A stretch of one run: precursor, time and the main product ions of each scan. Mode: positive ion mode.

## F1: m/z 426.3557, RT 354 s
strong (>30%): 307.2636 308.2956 357.1522 426.3558
medium (5-30%): 171.1336 195.1725 288.9171 309.2948 340.2073 383.2633

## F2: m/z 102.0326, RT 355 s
strong (>30%): 79.0178 88.0223
medium (5-30%): 78.9855 78.9979 84.0121 85.1083 90.8687 91.0262 100.0319

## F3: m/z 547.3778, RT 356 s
strong (>30%): 547.3756
medium (5-30%): 129.0609 211.1832 231.2108 249.2151 445.8060 468.1440 544.3197 544.8275 545.3372

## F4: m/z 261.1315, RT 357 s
strong (>30%): 120.0686 238.0298 261.1316
medium (5-30%): 99.1144 125.0344 194.9918 203.0692 222.1907 224.2165 239.1365

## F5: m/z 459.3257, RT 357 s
strong (>30%): 459.3314
medium (5-30%): 172.1087 287.1978 287.2214 310.1659 333.2576 399.1812 401.1759 433.1479 455.1619

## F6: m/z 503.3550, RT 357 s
strong (>30%): 500.7935 501.2964 503.3563
medium (5-30%): 102.0665 201.1086 248.8852 365.2385 392.6790 461.1616 501.7999

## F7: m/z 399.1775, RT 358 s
strong (>30%): 399.1781
medium (5-30%): 83.0805 125.1009 142.9400 199.0588 213.0784 296.2987 318.7550 351.2223 397.2607

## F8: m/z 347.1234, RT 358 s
strong (>30%): 123.0393 285.1503 295.2017 345.1378 347.1242
medium (5-30%): 262.1527 284.8614 327.1921 341.1911 345.2235

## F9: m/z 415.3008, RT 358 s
strong (>30%): 415.3011
medium (5-30%): 91.0716 133.1027 150.1258 295.2619 307.1304 368.9020 381.1460 391.1378 413.2696

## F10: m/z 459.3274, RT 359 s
strong (>30%): 459.3323
medium (5-30%): 160.0457 199.1262 288.1538 343.1717 381.1897 389.1997 399.2561 439.3364 456.7621

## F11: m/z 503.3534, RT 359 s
strong (>30%): 503.3530
medium (5-30%): 82.9463 165.1669 181.0811 227.1310 381.2043 421.9052 465.7174 486.3282 500.8065

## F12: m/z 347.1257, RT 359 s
strong (>30%): 288.9676 347.1281
medium (5-30%): 97.1056 129.0562 174.0801 195.1267 245.1908 267.2266 289.1586 299.9258

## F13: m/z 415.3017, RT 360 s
strong (>30%): 415.2999
medium (5-30%): 101.0495 143.0662 175.1294 177.0918 239.0132 295.2671 298.9031 354.2353 413.2574

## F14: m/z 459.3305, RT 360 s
strong (>30%): 459.3294
medium (5-30%): 133.0845 140.0708 313.1907 342.2068 381.1807 393.8943 456.7646 457.2273 457.2703

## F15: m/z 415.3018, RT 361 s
strong (>30%): 415.3031
medium (5-30%): 90.9806 136.9230 150.1291 158.9752 243.0888 356.7007 357.1744 380.7309 413.1748

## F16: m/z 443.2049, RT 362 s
strong (>30%): 443.2066
medium (5-30%): 363.2442
weak (<5%): 217.1154 229.0219 237.1095 275.1942 280.2186 304.2047 324.2509 425.2604

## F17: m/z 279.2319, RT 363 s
strong (>30%): 81.0687 83.0535 109.0982 111.0988 147.0548 165.1646 191.1398 237.1255 259.7998 260.1496

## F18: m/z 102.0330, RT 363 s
strong (>30%): 79.0180 79.0350 88.0233 88.0433 100.0308
medium (5-30%): 78.9537 91.0300 96.8724 97.0278 102.0343

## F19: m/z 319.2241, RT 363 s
strong (>30%): 82.9392 121.0388 159.1158 221.0717 274.0630 287.1540 294.2081 300.1743 301.2028 317.1339

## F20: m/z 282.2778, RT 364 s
strong (>30%): 107.0933 111.1156 112.0490 114.0912 123.1103 197.8929 214.9890 225.1056 259.1171 261.0268

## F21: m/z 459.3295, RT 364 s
strong (>30%): 459.3303
medium (5-30%): 97.0645 242.1746 279.2204 293.1681 322.2592 330.7086 397.2395 420.7706 457.3429

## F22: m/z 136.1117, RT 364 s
strong (>30%): 136.1125
medium (5-30%): 121.0871

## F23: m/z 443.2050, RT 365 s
strong (>30%): 195.1281 363.3096 364.3182 443.2076
medium (5-30%): 111.0820 133.0849 151.0958 366.7807 413.3006 441.3253

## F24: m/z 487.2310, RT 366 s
strong (>30%): 487.2321
medium (5-30%): 133.0838 365.1408 383.1573 384.1598 401.1635 407.3413 408.3413 419.1783 420.1742

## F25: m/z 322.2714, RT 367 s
strong (>30%): 322.2707
medium (5-30%): 111.1113 134.1013 151.1446 207.1391 209.2037 263.2369 265.1098 277.2184 301.1093

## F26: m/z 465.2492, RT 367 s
strong (>30%): 385.2923 465.2526
medium (5-30%): 163.1501 169.0803 218.0901 253.1133 357.1970 386.2975 420.1743 443.2334

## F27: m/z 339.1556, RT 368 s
strong (>30%): 339.1577
medium (5-30%): 114.0888 142.9400 144.9300 205.0447 261.1388 292.1665 322.2433 327.7216 337.3094

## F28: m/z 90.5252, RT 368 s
strong (>30%): 79.0203 88.0236
medium (5-30%): 76.0539

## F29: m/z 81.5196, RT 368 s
strong (>30%): 78.5156 79.0144

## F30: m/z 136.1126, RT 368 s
strong (>30%): 136.1129
medium (5-30%): 135.0523 135.1013 136.0748

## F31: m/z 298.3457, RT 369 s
strong (>30%): 257.3001 298.3458
medium (5-30%): 121.1087 169.1578 172.9502 174.8739 257.1342 257.2430 276.2745 279.2264

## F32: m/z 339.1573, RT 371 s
strong (>30%): 142.9387 339.1586
medium (5-30%): 135.1219 145.0704 150.0651 284.1635 298.2189 306.1098 337.2460 337.2951

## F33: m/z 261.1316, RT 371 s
strong (>30%): 261.1292
medium (5-30%): 183.1360 203.1391 215.0938 219.1553 222.1945

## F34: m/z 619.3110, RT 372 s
strong (>30%): 619.3131
medium (5-30%): 237.0728 239.0846 451.3571 499.3589 500.3685 539.4186 617.3643
weak (<5%): 177.0548 558.0278

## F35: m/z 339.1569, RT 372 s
strong (>30%): 142.9330 230.8931 299.1641 339.1580
medium (5-30%): 199.0395 264.1581 269.2283 292.9192 300.1605 337.1147

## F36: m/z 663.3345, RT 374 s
strong (>30%): 663.3384
medium (5-30%): 365.1337 366.1385 501.3126 543.3843 545.4021 583.4355 652.3698 661.4048 661.4547

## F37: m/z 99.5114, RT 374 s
strong (>30%): 81.5208 88.0172 90.5237 99.5102

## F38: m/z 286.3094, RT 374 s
strong (>30%): 286.3117
medium (5-30%): 153.1208 197.1936 213.0760 217.1215 251.1542 257.0102 268.3000 269.3099 271.1392

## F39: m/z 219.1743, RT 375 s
strong (>30%): 219.1755
medium (5-30%): 90.9787 97.9883 105.0354 161.0914 163.1214 164.1177 177.0933 197.1013 203.1454

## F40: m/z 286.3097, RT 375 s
strong (>30%): 286.3120
medium (5-30%): 80.9503 127.1463 211.1543 246.1831 256.0889 267.2725 268.2984 269.1433 270.3004

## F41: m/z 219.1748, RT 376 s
strong (>30%): 219.1762
medium (5-30%): 133.0089 137.0978 161.1052 163.1172 171.0190 195.0530 197.1264 203.1439 209.0656

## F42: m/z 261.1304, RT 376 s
strong (>30%): 245.2284 261.1311
medium (5-30%): 143.1068 150.1212 202.0297 205.1191 221.1487 222.1826 241.1597

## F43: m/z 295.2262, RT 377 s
strong (>30%): 88.0695 95.0496 97.0998 125.1056 133.1007 151.1129 199.1490 248.9480 277.2153 293.2019

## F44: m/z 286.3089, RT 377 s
strong (>30%): 286.3113
medium (5-30%): 97.0645 100.9896 127.1103 145.1233 173.0525 245.1491 263.8606 268.2657 268.3000

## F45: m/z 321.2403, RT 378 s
strong (>30%): 125.1323 155.1071 165.1211 181.1592 220.0284 276.1790 277.0992 281.1089 321.2431
medium (5-30%): 279.2501

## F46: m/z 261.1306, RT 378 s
strong (>30%): 261.1320
medium (5-30%): 96.0885 130.0871 137.1351 143.0473 188.9258 193.0707 203.1429 258.9632 259.1746

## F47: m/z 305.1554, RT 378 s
strong (>30%): 139.0716 141.0974 259.1682 280.9321 286.2239 293.1474 305.1552
medium (5-30%): 89.0565 187.1519 237.0912

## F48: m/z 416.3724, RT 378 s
strong (>30%): 297.2781 416.3728
medium (5-30%): 237.1463 261.2581 283.2728 298.2827 314.1709 364.0869 369.1857 376.7109

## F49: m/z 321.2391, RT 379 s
strong (>30%): 127.1171 156.8869 281.2503 321.2401
medium (5-30%): 245.2285 261.2518 265.1392 279.1704 295.1853 303.2441

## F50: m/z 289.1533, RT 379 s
strong (>30%): 105.0762 121.0148 166.0329 227.0715 240.1409 240.9651 269.2576 279.1870 287.3025 289.1509

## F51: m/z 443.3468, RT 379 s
strong (>30%): 308.2932
medium (5-30%): 97.0978 111.0736 137.1072 220.9889 232.1286 402.2570 441.2697 441.7616 443.3531

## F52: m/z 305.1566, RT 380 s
strong (>30%): 123.0219 209.0427 305.1591
medium (5-30%): 109.1024 153.0026 159.0782 171.0139 218.9434 285.1721 303.1783

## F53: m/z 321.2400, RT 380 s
strong (>30%): 321.2400
medium (5-30%): 115.0519 153.1601 165.0470 256.1398 288.2105 300.2330 301.1130 303.2254 319.2285

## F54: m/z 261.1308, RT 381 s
strong (>30%): 261.1325
medium (5-30%): 80.9485 132.9630 149.0235 161.1457 203.1373 208.1458 223.1390 244.9044 257.1410

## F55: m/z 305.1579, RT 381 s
strong (>30%): 121.0126 305.1584
medium (5-30%): 179.0625 219.1731 220.0727 239.0811 244.0145 263.1595 269.1367 282.0207

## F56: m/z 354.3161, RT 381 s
strong (>30%): 99.0629 113.0815 141.0903 146.0694 269.1661 293.1372 313.2826 331.3044 336.2654 354.3118

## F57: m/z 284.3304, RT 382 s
strong (>30%): 284.3315
medium (5-30%): 88.9082 103.0722 107.0891 155.1443 172.0643 186.0454 219.2075 244.1419 260.9333

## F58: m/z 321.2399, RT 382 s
strong (>30%): 128.0004 157.1163 321.2419
medium (5-30%): 160.1089 276.1955 280.2320 281.2457 305.2678 309.7103 319.2320

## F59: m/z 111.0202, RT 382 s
strong (>30%): 79.0138 87.0006 88.0059 88.0255 91.0280 97.0233 100.0339 107.0129 111.0211
medium (5-30%): 91.0660

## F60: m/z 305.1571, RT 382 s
strong (>30%): 305.1576
medium (5-30%): 83.0861 124.9898 137.1001 149.0478 164.9651 174.1065 185.1913 233.1727 243.0920

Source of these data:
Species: Homo sapiens
Instrument: maXis
Material: phone surface swab
Time: 4 months after first collection (Time2)
Method: maXis Impact, ESI positive
Extract: ethanol-water (1:1)
Title: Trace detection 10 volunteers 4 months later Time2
